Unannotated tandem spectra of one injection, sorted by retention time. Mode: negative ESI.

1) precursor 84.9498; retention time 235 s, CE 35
strong (>30%): 84.950
weak (<5%): 68.955

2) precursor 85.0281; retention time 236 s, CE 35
strong (>30%): 68.955 85.028

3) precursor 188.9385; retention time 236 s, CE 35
strong (>30%): 188.939 56.995
medium (5-30%): 59.984 82.953
weak (<5%): 162.959

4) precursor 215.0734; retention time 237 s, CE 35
strong (>30%): 215.074
medium (5-30%): 66.965 85.028 149.115 65.957 147.100
weak (<5%): 144.000 144.008 93.053 138.038 142.996 92.049 112.015 159.011 139.042 113.023 158.007 171.019

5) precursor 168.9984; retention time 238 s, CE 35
strong (>30%): 150.988 168.999
medium (5-30%): 152.967 76.969 94.979
weak (<5%): 84.950

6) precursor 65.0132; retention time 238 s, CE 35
strong (>30%): 65.013
weak (<5%): 57.017

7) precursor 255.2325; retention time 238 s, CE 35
strong (>30%): 255.233

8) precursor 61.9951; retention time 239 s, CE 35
strong (>30%): 61.987 61.995
weak (<5%): 60.992

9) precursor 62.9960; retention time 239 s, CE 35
strong (>30%): 62.996

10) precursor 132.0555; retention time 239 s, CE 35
strong (>30%): 91.029 132.056 67.029 105.044
medium (5-30%): 81.044 77.013 93.000 65.013 64.018 56.905 75.973

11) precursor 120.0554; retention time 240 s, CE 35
strong (>30%): 120.055
weak (<5%): 61.987 78.903 79.029 90.930 62.992 72.890 59.060 65.997

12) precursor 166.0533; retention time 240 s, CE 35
strong (>30%): 166.053 79.956
weak (<5%): 80.964

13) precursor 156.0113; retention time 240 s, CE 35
strong (>30%): 92.049
medium (5-30%): 81.976 78.918 80.968 134.972 135.967
weak (<5%): 94.056

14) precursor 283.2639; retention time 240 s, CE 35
strong (>30%): 283.264

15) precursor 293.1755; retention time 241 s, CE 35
strong (>30%): 221.154 236.105 220.146
medium (5-30%): 293.178 71.013 192.115
weak (<5%): 79.956

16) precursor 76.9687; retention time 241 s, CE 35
strong (>30%): 76.969
weak (<5%): 59.966 59.984

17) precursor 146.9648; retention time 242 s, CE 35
strong (>30%): 61.987

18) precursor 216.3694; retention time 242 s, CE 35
strong (>30%): 144.008
medium (5-30%): 66.965 85.028 145.011 65.957 68.969 150.119 209.032 148.112 86.032 68.964 110.975 126.873 81.011

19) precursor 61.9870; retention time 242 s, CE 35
strong (>30%): 61.987 61.995
weak (<5%): 60.992

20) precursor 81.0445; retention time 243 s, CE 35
strong (>30%): 81.045
medium (5-30%): 65.013 64.018

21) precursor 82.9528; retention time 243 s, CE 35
strong (>30%): 82.953
medium (5-30%): 66.958

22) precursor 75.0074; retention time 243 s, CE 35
strong (>30%): 75.007
medium (5-30%): 59.966 73.028
weak (<5%): 51.612 63.837 67.506 58.834

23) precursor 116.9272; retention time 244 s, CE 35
strong (>30%): 116.927
medium (5-30%): 99.925

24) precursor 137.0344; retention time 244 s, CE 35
strong (>30%): 93.045
medium (5-30%): 137.034 79.956 65.997

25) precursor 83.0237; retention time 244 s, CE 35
strong (>30%): 83.024 66.958

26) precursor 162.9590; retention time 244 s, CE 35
strong (>30%): 56.995 122.966 140.977
medium (5-30%): 121.051 162.959 82.040
weak (<5%): 136.050

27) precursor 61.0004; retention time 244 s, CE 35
strong (>30%): 60.992

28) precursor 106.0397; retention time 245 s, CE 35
strong (>30%): 106.040
medium (5-30%): 65.013 64.018
weak (<5%): 59.995 79.029

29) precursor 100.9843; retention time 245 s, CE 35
strong (>30%): 56.995 60.992 58.029 84.950
medium (5-30%): 74.992 83.046

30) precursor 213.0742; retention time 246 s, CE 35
strong (>30%): 213.078
medium (5-30%): 64.969 149.115 63.961 147.100
weak (<5%): 142.004 141.000 93.053 92.049 136.043 157.015 137.046 65.968 156.012 148.112

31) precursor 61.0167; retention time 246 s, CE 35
strong (>30%): 60.992

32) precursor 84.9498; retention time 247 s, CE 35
strong (>30%): 84.950
medium (5-30%): 68.955

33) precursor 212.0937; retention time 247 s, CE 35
strong (>30%): 64.969 148.112 63.961 141.000 146.096
medium (5-30%): 92.049 136.043 156.011

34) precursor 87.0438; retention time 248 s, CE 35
strong (>30%): 87.044
weak (<5%): 70.296 72.163 75.550 69.402 60.682 72.251 76.123

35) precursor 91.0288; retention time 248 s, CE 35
strong (>30%): 91.029 74.990
medium (5-30%): 50.002 75.961 59.966
weak (<5%): 64.018 59.013 57.037

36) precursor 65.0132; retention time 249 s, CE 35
strong (>30%): 65.013
weak (<5%): 59.040

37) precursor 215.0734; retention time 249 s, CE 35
strong (>30%): 215.074
medium (5-30%): 66.965 149.115 65.957 85.028 147.100 144.000
weak (<5%): 93.053 142.996 144.008 138.039 92.049 159.011 158.007 139.042 112.015 113.023

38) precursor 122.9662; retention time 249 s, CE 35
strong (>30%): 81.045 56.995
medium (5-30%): 82.029 59.984 82.953 64.018 58.029 72.089

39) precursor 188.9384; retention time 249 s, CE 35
strong (>30%): 188.939 56.995
medium (5-30%): 59.984 82.953 162.959

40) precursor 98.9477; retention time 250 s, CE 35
strong (>30%): 98.948
weak (<5%): 82.953

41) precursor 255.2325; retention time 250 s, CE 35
strong (>30%): 255.233

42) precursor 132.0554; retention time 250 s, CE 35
strong (>30%): 91.029 132.056 67.029 105.045
medium (5-30%): 81.045 77.013 65.013 64.018 102.024 93.000 68.968

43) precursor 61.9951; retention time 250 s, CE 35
strong (>30%): 61.987 61.995
weak (<5%): 60.992

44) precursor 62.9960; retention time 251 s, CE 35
strong (>30%): 62.996

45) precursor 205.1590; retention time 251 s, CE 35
strong (>30%): 205.159
medium (5-30%): 56.995
weak (<5%): 166.054 59.984 189.128

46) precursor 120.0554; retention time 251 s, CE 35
strong (>30%): 120.056
weak (<5%): 61.987 59.941 62.905

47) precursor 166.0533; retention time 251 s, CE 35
strong (>30%): 166.053 79.956
weak (<5%): 80.964

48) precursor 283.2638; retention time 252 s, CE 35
strong (>30%): 283.264
weak (<5%): 215.717

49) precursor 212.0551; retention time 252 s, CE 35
strong (>30%): 64.969 148.112 63.961 141.001 146.096
medium (5-30%): 92.049 136.043 156.012

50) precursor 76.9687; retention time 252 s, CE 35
strong (>30%): 76.969
weak (<5%): 59.966 59.984

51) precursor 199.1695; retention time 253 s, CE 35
strong (>30%): 199.170
weak (<5%): 155.070 72.018 62.927

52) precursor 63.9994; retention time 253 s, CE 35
strong (>30%): 63.999
weak (<5%): 58.426 54.972 52.309

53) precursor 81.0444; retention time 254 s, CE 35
strong (>30%): 81.045
medium (5-30%): 65.013 64.018

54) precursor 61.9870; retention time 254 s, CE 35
strong (>30%): 61.987 61.995
weak (<5%): 60.992

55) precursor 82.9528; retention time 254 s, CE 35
strong (>30%): 82.953
medium (5-30%): 66.958

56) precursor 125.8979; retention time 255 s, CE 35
strong (>30%): 125.899
weak (<5%): 123.678 56.921 64.256 55.990 50.261 112.299 72.790 50.284 97.169 50.777 50.226 104.744 81.583 71.655

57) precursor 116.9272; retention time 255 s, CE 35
strong (>30%): 116.927
medium (5-30%): 99.925

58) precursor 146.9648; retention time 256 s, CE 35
strong (>30%): 61.987
medium (5-30%): 119.024

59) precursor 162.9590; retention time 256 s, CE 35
strong (>30%): 56.995 122.966 140.977
medium (5-30%): 121.051 162.959 82.040
weak (<5%): 136.051

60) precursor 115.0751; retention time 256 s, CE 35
strong (>30%): 115.075 71.049
medium (5-30%): 97.930 71.012 97.028 74.992 73.039
weak (<5%): 59.012 54.927

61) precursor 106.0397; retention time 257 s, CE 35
strong (>30%): 106.040
medium (5-30%): 65.013 64.018
weak (<5%): 59.995 79.029

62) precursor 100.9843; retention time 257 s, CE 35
strong (>30%): 56.994 60.992 74.993
medium (5-30%): 58.029 69.063 84.950

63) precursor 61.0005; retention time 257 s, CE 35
strong (>30%): 60.992

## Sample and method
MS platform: Q Exactive
Sample: method: HILIC negative mode DDA; run type: blank
Study: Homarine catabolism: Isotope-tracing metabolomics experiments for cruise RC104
